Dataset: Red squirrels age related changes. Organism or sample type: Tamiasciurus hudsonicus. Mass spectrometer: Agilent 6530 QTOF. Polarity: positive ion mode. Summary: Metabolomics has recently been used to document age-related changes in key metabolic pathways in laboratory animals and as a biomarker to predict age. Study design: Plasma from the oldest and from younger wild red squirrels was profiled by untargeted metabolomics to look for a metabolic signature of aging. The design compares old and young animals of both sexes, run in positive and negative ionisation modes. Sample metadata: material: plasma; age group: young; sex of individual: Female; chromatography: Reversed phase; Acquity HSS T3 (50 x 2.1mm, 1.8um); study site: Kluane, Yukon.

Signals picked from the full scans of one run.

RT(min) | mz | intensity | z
24.18 | 797.532 | 3.1e3 | -
24.18 | 821.534 | 3.0e3 | -
24.19 | 502.330 | 1.8e4 | 1
24.19 | 813.542 | 1.2e4 | 2
24.19 | 824.031 | 4.1e3 | 2
24.20 | 792.026 | 3.1e3 | 1
24.21 | 319.194 | 2.7e3 | -
24.22 | 810.533 | 1.3e4 | 2
24.22 | 337.167 | 1.1e4 | 1
24.22 | 285.132 | 6.4e3 | 1
24.22 | 803.044 | 6.2e3 | -
24.22 | 810.029 | 3.4e3 | -
24.23 | 420.748 | 7.3e3 | 2
24.23 | 418.749 | 5.8e3 | 2
24.23 | 781.026 | 3.7e3 | -
24.24 | 419.749 | 1.3e4 | 2
24.24 | 762.510 | 1.1e4 | 1
24.24 | 339.165 | 4.6e3 | -
24.24 | 389.744 | 3.9e3 | 2
24.24 | 285.634 | 3.4e3 | 2
24.24 | 504.344 | 3.1e3 | -
24.24 | 776.046 | 2.9e3 | -
24.25 | 615.263 | 1.0e4 | 1
24.25 | 393.264 | 3.1e3 | -
24.25 | 710.546 | 3.0e3 | 1
24.25 | 820.535 | 2.6e3 | -
24.26 | 751.572 | 1.8e4 | 1
24.26 | 384.273 | 6.8e3 | 2
24.26 | 884.497 | 5.3e3 | 1
24.26 | 866.522 | 5.1e3 | 1
24.26 | 678.541 | 4.3e3 | 1
24.26 | 885.496 | 2.9e3 | -
24.27 | 786.543 | 5.9e3 | -
24.27 | 824.562 | 5.8e3 | -
24.27 | 367.336 | 5.7e3 | 1
24.27 | 872.535 | 4.5e3 | -
24.27 | 923.500 | 3.4e3 | 1
24.28 | 862.509 | 4.6e3 | 1
24.28 | 818.564 | 3.7e3 | -
24.28 | 776.539 | 6.6e3 | 2
24.28 | 780.041 | 6.3e3 | -
24.28 | 722.513 | 5.9e3 | -
24.28 | 856.577 | 5.4e3 | 1
24.28 | 877.723 | 5.3e3 | 1
24.28 | 879.737 | 4.8e3 | 1
24.28 | 369.349 | 3.5e3 | -
24.28 | 716.560 | 3.1e3 | -
24.28 | 786.026 | 3.1e3 | 1
24.28 | 878.558 | 2.9e3 | 1
24.29 | 812.523 | 4.7e3 | -
24.29 | 671.574 | 4.2e3 | 1
24.29 | 903.740 | 3.7e3 | 1
24.29 | 874.492 | 3.2e3 | 1
24.29 | 749.613 | 2.9e3 | -
24.29 | 133.930 | 2.8e3 | -
24.29 | 311.151 | 2.8e3 | -
24.29 | 147.952 | 2.7e3 | -
24.29 | 752.027 | 2.6e3 | 1
24.30 | 469.366 | 9.6e3 | -
24.30 | 429.374 | 6.1e3 | 1
24.30 | 174.958 | 5.3e3 | -
24.30 | 176.953 | 3.3e3 | -
24.31 | 404.762 | 4.6e3 | -
24.32 | 372.273 | 1.1e4 | 2
24.32 | 792.039 | 4.3e3 | -
24.32 | 797.530 | 3.1e3 | 2
24.33 | 775.049 | 4.7e3 | 2
24.33 | 896.536 | 3.0e3 | 1
24.33 | 788.542 | 5.7e3 | 2
24.33 | 592.266 | 4.1e3 | 1
24.33 | 947.499 | 2.9e3 | 1
24.34 | 444.259 | 3.6e3 | 2
24.35 | 834.542 | 1.0e4 | -
24.35 | 431.749 | 8.7e3 | 2
24.35 | 835.028 | 8.3e3 | 2
24.35 | 385.168 | 7.3e3 | 1
24.35 | 430.747 | 5.7e3 | 2
24.35 | 890.519 | 4.0e3 | 1
24.35 | 847.537 | 2.6e3 | -
24.36 | 781.049 | 4.7e3 | 1
24.36 | 908.495 | 3.8e3 | 1
24.37 | 786.515 | 1.6e4 | 1
24.37 | 766.554 | 1.0e4 | 1
24.37 | 591.263 | 9.2e3 | -
24.37 | 378.273 | 7.7e3 | 2
24.37 | 854.564 | 7.6e3 | -
24.37 | 432.751 | 5.1e3 | -
24.37 | 379.333 | 3.2e3 | -
24.38 | 722.514 | 1.2e4 | 1
24.38 | 423.766 | 1.0e4 | 2
24.38 | 182.970 | 4.7e3 | -
24.38 | 772.560 | 4.4e3 | 1
24.38 | 816.551 | 1.1e4 | 1
24.38 | 814.040 | 7.6e3 | 2
24.38 | 817.043 | 5.3e3 | 2
24.39 | 419.750 | 7.6e3 | 2
24.39 | 823.531 | 5.7e3 | 2
24.39 | 866.521 | 3.2e3 | -
24.39 | 884.500 | 2.9e3 | -
24.40 | 801.539 | 1.8e4 | 2
24.40 | 361.167 | 8.0e3 | 1
24.40 | 811.546 | 7.7e3 | -
24.40 | 811.029 | 7.6e3 | 1
24.40 | 742.565 | 5.5e3 | 1
24.40 | 812.561 | 5.4e3 | -
24.40 | 420.748 | 4.2e3 | 2
24.40 | 418.748 | 4.0e3 | 2
24.41 | 793.047 | 3.4e3 | 1
24.42 | 789.541 | 1.0e4 | 2
24.42 | 790.553 | 6.9e3 | 1
24.42 | 798.530 | 4.7e3 | 2
24.42 | 791.040 | 3.0e3 | 1
24.43 | 740.524 | 1.7e4 | 1
24.43 | 720.554 | 1.3e4 | 1
24.49 | 760.952 | 5.8e3 | -
24.50 | 716.523 | 1.8e4 | 1
24.50 | 786.530 | 9.4e3 | 2
24.51 | 790.545 | 1.4e4 | 1
24.51 | 854.567 | 1.2e4 | 1
24.51 | 748.530 | 8.0e3 | 1
24.51 | 407.749 | 5.7e3 | 2
24.51 | 770.561 | 4.5e3 | -
24.51 | 381.353 | 4.5e3 | 1
24.51 | 724.531 | 3.3e3 | 1
24.51 | 738.507 | 3.1e3 | 1
24.51 | 769.555 | 2.7e3 | -
24.52 | 478.330 | 1.4e4 | 1
24.52 | 804.556 | 1.2e4 | -
24.52 | 406.749 | 3.8e3 | 2
24.52 | 420.260 | 3.8e3 | -
24.52 | 754.574 | 3.5e3 | 1
24.52 | 339.166 | 3.2e3 | -
24.52 | 408.749 | 2.9e3 | 2
24.52 | 815.048 | 2.6e3 | -
24.53 | 184.986 | 1.6e4 | 1
24.53 | 802.549 | 1.3e4 | 2
24.53 | 792.586 | 1.3e4 | 1
24.53 | 168.982 | 1.2e4 | 1
24.53 | 805.558 | 1.1e4 | -
24.53 | 84.960 | 1.0e4 | -
24.53 | 743.603 | 7.7e3 | 1
24.53 | 145.955 | 7.2e3 | 1
24.53 | 141.960 | 6.0e3 | -
24.53 | 99.969 | 5.5e3 | -
24.53 | 812.038 | 5.3e3 | 1
24.53 | 127.958 | 3.1e3 | -
24.53 | 842.543 | 2.9e3 | -
24.53 | 140.996 | 5.4e3 | -
24.53 | 806.056 | 5.2e3 | -
24.53 | 811.039 | 3.1e3 | -
24.53 | 173.962 | 3.0e3 | -
24.54 | 827.555 | 9.2e3 | 2
24.54 | 820.584 | 6.3e3 | -
24.54 | 432.756 | 4.7e3 | 2
24.54 | 836.546 | 4.6e3 | 2
24.54 | 361.168 | 4.5e3 | 1
24.55 | 818.562 | 4.3e3 | 2
24.55 | 794.566 | 3.4e3 | -
24.56 | 768.567 | 1.7e4 | 1
24.56 | 815.559 | 8.2e3 | 2
24.56 | 824.542 | 4.8e3 | 2
24.56 | 730.573 | 3.0e3 | -
24.60 | 786.964 | 6.7e3 | -
24.63 | 803.556 | 1.7e4 | 2
24.63 | 790.569 | 7.1e3 | 1
24.63 | 504.345 | 1.2e4 | 1
24.63 | 764.521 | 1.0e4 | 1
24.63 | 813.042 | 7.7e3 | 2
24.63 | 337.168 | 7.4e3 | -
24.63 | 617.278 | 6.0e3 | 1
24.63 | 783.036 | 3.7e3 | -
24.63 | 421.756 | 3.1e3 | 2
24.64 | 812.550 | 9.9e3 | 1
24.64 | 748.534 | 6.4e3 | 1
24.64 | 420.758 | 6.1e3 | 2
24.64 | 805.057 | 4.8e3 | -
24.64 | 419.756 | 4.0e3 | -
24.64 | 127.958 | 3.2e3 | -
24.64 | 886.511 | 3.1e3 | 1
24.64 | 339.170 | 2.7e3 | -
24.64 | 390.750 | 2.7e3 | 2
24.64 | 431.387 | 2.7e3 | 1
24.65 | 143.959 | 1.6e4 | -
24.65 | 184.985 | 1.5e4 | 1
24.65 | 168.983 | 1.2e4 | -
24.65 | 84.960 | 1.1e4 | -
24.65 | 385.281 | 6.9e3 | 2
24.65 | 145.955 | 6.9e3 | -
24.65 | 842.566 | 6.7e3 | 1
24.65 | 99.970 | 5.6e3 | -
24.65 | 141.960 | 5.2e3 | -
24.65 | 140.995 | 4.6e3 | -
24.65 | 433.266 | 3.6e3 | 1
24.65 | 825.050 | 3.5e3 | -
24.65 | 173.961 | 3.2e3 | -
24.65 | 798.570 | 2.6e3 | -
24.66 | 777.067 | 5.2e3 | 2
24.66 | 778.062 | 3.2e3 | 2
24.66 | 363.183 | 2.7e3 | -
24.67 | 381.351 | 3.7e3 | 1
24.67 | 828.560 | 3.0e3 | 2
24.67 | 843.565 | 2.8e3 | 1
24.67 | 424.272 | 2.8e3 | -
24.68 | 858.598 | 7.1e3 | 1
24.69 | 823.576 | 3.0e3 | -
24.70 | 718.574 | 9.4e3 | 1
24.70 | 423.769 | 4.5e3 | -
24.70 | 819.063 | 4.2e3 | -
24.70 | 671.572 | 3.7e3 | 1
24.70 | 619.289 | 3.3e3 | 1
24.70 | 926.515 | 2.9e3 | 1
24.70 | 184.073 | 2.6e3 | -
24.71 | 789.558 | 1.1e4 | -
24.71 | 877.727 | 3.1e3 | 1
24.71 | 879.740 | 3.0e3 | -
24.71 | 619.295 | 2.7e3 | 1
24.71 | 770.573 | 2.7e3 | -
24.72 | 856.583 | 1.6e4 | 1
24.72 | 903.742 | 3.1e3 | 1
24.73 | 884.613 | 3.0e3 | 1
24.73 | 591.264 | 8.7e3 | 1
24.73 | 823.595 | 3.6e3 | -
24.74 | 816.580 | 7.1e3 | 1
24.74 | 381.742 | 3.7e3 | 2
24.74 | 779.045 | 2.6e3 | 2
24.75 | 743.573 | 1.4e4 | -
24.75 | 754.546 | 1.0e4 | 1
24.75 | 417.770 | 4.3e3 | 2
24.75 | 819.049 | 2.7e3 | -
24.76 | 386.761 | 1.0e4 | 2
24.76 | 846.600 | 2.8e3 | -
24.77 | 764.553 | 5.8e3 | -
24.77 | 782.045 | 3.0e3 | -
24.77 | 395.748 | 2.7e3 | -
24.78 | 605.279 | 4.7e3 | 1
24.78 | 492.345 | 6.9e3 | 1
24.78 | 792.057 | 6.6e3 | -
24.78 | 800.554 | 4.4e3 | 2
24.78 | 173.962 | 4.1e3 | -
24.79 | 700.528 | 1.6e4 | 1
24.79 | 337.168 | 5.8e3 | -
24.79 | 414.756 | 3.8e3 | 2
24.79 | 413.758 | 2.9e3 | 2
24.79 | 427.269 | 2.6e3 | 2
24.80 | 730.539 | 8.9e3 | -
24.80 | 759.584 | 7.0e3 | -
24.80 | 722.509 | 3.6e3 | 1
24.80 | 752.529 | 3.2e3 | -
24.81 | 814.066 | 4.3e3 | -
24.81 | 142.990 | 3.5e3 | -
24.81 | 821.059 | 2.8e3 | -
24.81 | 913.518 | 2.7e3 | -
24.82 | 145.955 | 1.1e4 | 1
24.82 | 99.969 | 8.8e3 | -
24.82 | 820.058 | 5.4e3 | 2
24.82 | 101.965 | 4.1e3 | -
24.82 | 159.982 | 3.8e3 | -
24.83 | 141.959 | 9.7e3 | -
24.83 | 140.995 | 8.9e3 | -
24.83 | 504.346 | 7.9e3 | 1
24.83 | 814.579 | 7.7e3 | 1
24.83 | 829.572 | 5.4e3 | 2
24.83 | 363.184 | 5.0e3 | 1
24.83 | 433.765 | 4.6e3 | 2
24.83 | 182.970 | 3.8e3 | -
24.83 | 817.063 | 3.8e3 | 1
24.83 | 838.561 | 3.4e3 | 2
24.83 | 826.054 | 2.9e3 | 2
24.83 | 839.555 | 2.7e3 | 2
24.83 | 432.763 | 2.7e3 | -
24.83 | 126.986 | 2.6e3 | -
24.83 | 186.981 | 1.0e4 | 1
24.83 | 127.957 | 5.8e3 | -
24.83 | 617.278 | 5.1e3 | 1
24.83 | 116.986 | 3.8e3 | -
24.83 | 809.061 | 3.4e3 | -
24.83 | 799.580 | 3.4e3 | -
24.83 | 167.011 | 3.3e3 | -
24.83 | 795.055 | 3.1e3 | 1
24.84 | 403.771 | 5.4e3 | 2
24.84 | 860.610 | 3.4e3 | -
24.84 | 412.764 | 3.2e3 | 2
24.85 | 822.600 | 1.5e4 | 1
24.85 | 804.573 | 1.0e4 | 1
24.85 | 805.063 | 6.4e3 | 1
24.85 | 844.573 | 5.0e3 | 1
24.85 | 814.052 | 3.5e3 | 1
24.85 | 394.749 | 3.0e3 | 2
24.93 | 718.540 | 1.8e4 | 1
24.93 | 788.545 | 1.1e4 | 2
24.93 | 787.550 | 3.4e3 | 2
24.94 | 771.572 | 5.5e3 | 2
24.94 | 781.060 | 5.4e3 | 1
24.94 | 407.757 | 5.0e3 | 2
24.94 | 702.545 | 4.4e3 | 1
24.94 | 767.579 | 2.9e3 | -
24.95 | 726.544 | 1.6e4 | 1
24.95 | 339.184 | 1.0e4 | 1
24.95 | 758.577 | 7.0e3 | 1
24.95 | 591.263 | 6.3e3 | 1
24.95 | 421.269 | 5.6e3 | 2
24.95 | 740.525 | 4.1e3 | 1
24.95 | 844.544 | 4.0e3 | -
24.95 | 801.571 | 3.4e3 | -
24.95 | 862.515 | 3.4e3 | -
24.95 | 901.515 | 2.7e3 | 1
24.96 | 804.570 | 4.8e3 | 2
24.97 | 84.960 | 1.6e4 | -
24.97 | 733.622 | 1.5e4 | 1
24.97 | 145.955 | 9.4e3 | -
24.97 | 807.572 | 4.4e3 | -
24.97 | 825.555 | 4.3e3 | 2
24.97 | 101.965 | 3.2e3 | -
24.97 | 755.603 | 3.1e3 | -
24.97 | 850.559 | 2.6e3 | 2
24.98 | 168.983 | 1.7e4 | 1
24.98 | 817.065 | 9.5e3 | -
24.98 | 141.959 | 8.3e3 | -
24.98 | 819.581 | 5.9e3 | -
24.98 | 127.957 | 4.9e3 | -
24.98 | 820.071 | 4.3e3 | -
24.98 | 738.543 | 4.2e3 | -
24.98 | 173.961 | 4.0e3 | -
24.98 | 142.990 | 2.9e3 | -
24.98 | 797.068 | 2.7e3 | -
24.98 | 159.982 | 2.7e3 | -
24.98 | 416.780 | 5.8e3 | 2
24.98 | 425.770 | 4.1e3 | 2
24.98 | 826.051 | 3.9e3 | -
24.98 | 862.547 | 3.6e3 | -
24.98 | 749.583 | 3.6e3 | -
24.98 | 182.971 | 3.1e3 | -
24.98 | 863.059 | 2.7e3 | 1
24.98 | 446.764 | 2.7e3 | 2
24.99 | 506.361 | 8.4e3 | -
24.99 | 853.571 | 5.7e3 | 2
24.99 | 445.765 | 4.2e3 | 2
24.99 | 385.169 | 3.4e3 | -
24.99 | 834.075 | 3.3e3 | -
24.99 | 167.010 | 3.0e3 | -
24.99 | 841.571 | 2.9e3 | 2
25.00 | 99.969 | 7.8e3 | -
25.00 | 140.995 | 6.9e3 | -
25.00 | 756.587 | 5.9e3 | -
25.00 | 757.602 | 4.3e3 | -
25.00 | 116.986 | 3.6e3 | -
25.01 | 820.583 | 1.1e4 | 1
25.01 | 752.558 | 9.5e3 | 1
25.01 | 814.550 | 9.1e3 | 1
25.01 | 838.605 | 5.7e3 | -
25.01 | 830.567 | 3.9e3 | 2
25.01 | 833.077 | 3.8e3 | -
25.01 | 732.588 | 3.3e3 | -
25.02 | 767.601 | 8.3e3 | -
25.02 | 793.058 | 3.4e3 | 1
25.02 | 392.287 | 3.0e3 | 2
25.02 | 801.588 | 2.8e3 | -
25.03 | 829.569 | 6.0e3 | 2
25.03 | 404.784 | 3.5e3 | 2
25.03 | 810.072 | 2.6e3 | -
25.03 | 504.346 | 1.3e4 | 1
25.03 | 617.279 | 4.7e3 | 1
25.03 | 797.588 | 4.0e3 | -
25.03 | 798.077 | 3.2e3 | 1
25.04 | 805.573 | 1.1e4 | 2
25.04 | 790.604 | 4.8e3 | -
25.04 | 434.272 | 2.9e3 | -
25.06 | 817.573 | 8.5e3 | 2
25.06 | 728.557 | 2.8e3 | 1
25.07 | 826.558 | 4.4e3 | 2
25.08 | 424.777 | 9.6e3 | 2
25.08 | 738.543 | 5.5e3 | 1
25.09 | 748.585 | 7.8e3 | 1
25.09 | 820.607 | 3.9e3 | -
25.09 | 383.367 | 2.9e3 | -
25.11 | 860.614 | 3.2e3 | 1
25.21 | 805.573 | 1.6e4 | 2
25.21 | 766.540 | 1.5e4 | 1
25.21 | 815.058 | 6.3e3 | 2
25.21 | 785.050 | 4.1e3 | -
25.21 | 434.275 | 3.8e3 | -
25.22 | 421.764 | 6.5e3 | 2
25.22 | 420.764 | 3.8e3 | 2
25.23 | 506.361 | 1.4e4 | -
25.23 | 752.559 | 7.7e3 | 1
25.23 | 613.481 | 5.0e3 | 1
25.23 | 391.755 | 3.8e3 | 2
25.23 | 422.763 | 3.3e3 | 2
25.23 | 870.559 | 3.1e3 | 1
25.23 | 888.536 | 2.8e3 | -
25.23 | 573.489 | 2.8e3 | 1
25.23 | 782.591 | 1.3e4 | 1
25.23 | 832.585 | 1.2e4 | 1
25.23 | 760.590 | 1.1e4 | -
25.23 | 804.578 | 3.4e3 | -
25.23 | 840.065 | 3.4e3 | -
25.23 | 820.596 | 3.2e3 | -
25.23 | 339.168 | 3.1e3 | -
25.23 | 792.582 | 2.9e3 | -
25.24 | 437.785 | 1.1e4 | 2
